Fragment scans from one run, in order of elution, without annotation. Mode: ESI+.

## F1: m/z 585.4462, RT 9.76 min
**Dominant, > 70 %** 585.452
**Minor, 10–30 %** 107.967
**Trace, ≤ 10 %** 190.900 / 352.800 / 344.288 / 162.010 / 80.948 / 564.547 / 401.917 / 427.893 / 362.128 / 557.959 / 245.977 / 337.083 / 497.078 / 90.978 / 357.148 / 439.021 / 248.859 / 281.202 / 431.799 / 528.374

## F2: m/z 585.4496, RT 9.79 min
**Dominant, > 70 %** 585.449
**Trace, ≤ 10 %** 190.915 / 561.541 / 173.087 / 415.198 / 413.902 / 530.382 / 422.862 / 564.119 / 90.975 / 235.156 / 248.864 / 418.166 / 415.776 / 563.562 / 543.982 / 200.886 / 279.004 / 203.079 / 319.301 / 82.946 / 270.320

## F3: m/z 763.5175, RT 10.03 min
**Dominant, > 70 %** 101.070
**Minor, 10–30 %** 102.072
**Trace, ≤ 10 %** 90.976 / 249.141 / 216.060 / 321.961 / 355.140 / 157.984 / 167.994 / 268.823 / 346.028 / 98.071 / 314.085 / 572.870 / 597.015 / 477.968 / 496.259 / 591.020 / 599.099 / 158.963 / 339.068 / 346.889

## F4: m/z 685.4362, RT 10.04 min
**Dominant, > 70 %** 685.436

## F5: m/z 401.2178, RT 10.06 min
**Dominant, > 70 %** 399.309
**Major, 30–70 %** 352.673 / 354.182
**Minor, 10–30 %** 353.686 / 147.116 / 353.179 / 271.107 / 117.962 / 401.218 / 379.008 / 390.709
**Trace, ≤ 10 %** 167.079 / 306.976 / 190.899 / 326.151 / 261.270 / 377.013 / 383.139 / 90.975 / 118.943 / 266.026 / 338.859

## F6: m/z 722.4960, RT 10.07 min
**Dominant, > 70 %** 685.435
**Minor, 10–30 %** 686.441 / 663.456
**Trace, ≤ 10 %** 495.265 / 551.324 / 439.204 / 664.471 / 607.393 / 383.142 / 685.525 / 384.148

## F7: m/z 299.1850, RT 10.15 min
**Dominant, > 70 %** 299.181
**Trace, ≤ 10 %** 125.974 / 184.889 / 239.247 / 132.981 / 283.164 / 297.164 / 223.147 / 175.027 / 232.985

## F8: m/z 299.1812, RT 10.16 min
**Dominant, > 70 %** 299.181
**Minor, 10–30 %** 90.977
**Trace, ≤ 10 %** 177.073 / 253.178 / 129.980 / 297.162 / 207.099 / 80.947 / 297.236 / 184.894 / 186.904 / 172.979 / 212.131 / 254.206 / 223.132 / 233.000 / 190.997

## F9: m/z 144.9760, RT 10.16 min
**Dominant, > 70 %** 121.965
**Minor, 10–30 %** 131.960
**Trace, ≤ 10 %** 117.962 / 122.962

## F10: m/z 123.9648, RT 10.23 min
**Dominant, > 70 %** 83.063
**Major, 30–70 %** 115.964 / 84.942

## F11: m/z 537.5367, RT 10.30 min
**Dominant, > 70 %** 282.279
**Major, 30–70 %** 537.540 / 299.310
**Minor, 10–30 %** 281.298 / 309.211 / 283.285 / 158.994 / 197.974 / 257.145
**Trace, ≤ 10 %** 321.962 / 368.993 / 426.793 / 491.807 / 265.961 / 363.806 / 195.101 / 336.788 / 338.207 / 534.395 / 310.317 / 387.161 / 294.799

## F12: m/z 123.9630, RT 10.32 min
**Dominant, > 70 %** 123.966
**Major, 30–70 %** 83.059 / 92.947

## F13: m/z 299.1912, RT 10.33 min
**Dominant, > 70 %** 184.888 / 283.171 / 133.968 / 240.075 / 274.992
**Major, 30–70 %** 132.987 / 229.034 / 230.982 / 253.876 / 90.975 / 297.201 / 129.989

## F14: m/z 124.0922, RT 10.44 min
**Dominant, > 70 %** 83.058
**Major, 30–70 %** 107.065 / 116.968
**Minor, 10–30 %** 84.080

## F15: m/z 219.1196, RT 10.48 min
**Dominant, > 70 %** 217.106
**Major, 30–70 %** 82.944
**Minor, 10–30 %** 201.067 / 150.064 / 176.094 / 149.095 / 205.131

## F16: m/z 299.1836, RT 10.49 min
**Dominant, > 70 %** 299.185
**Trace, ≤ 10 %** 283.171 / 191.110 / 253.184 / 184.100 / 297.251 / 132.983 / 240.967 / 249.899 / 154.013 / 256.913 / 175.001

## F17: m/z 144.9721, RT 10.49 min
**Dominant, > 70 %** 121.965
**Minor, 10–30 %** 131.960
**Trace, ≤ 10 %** 139.972
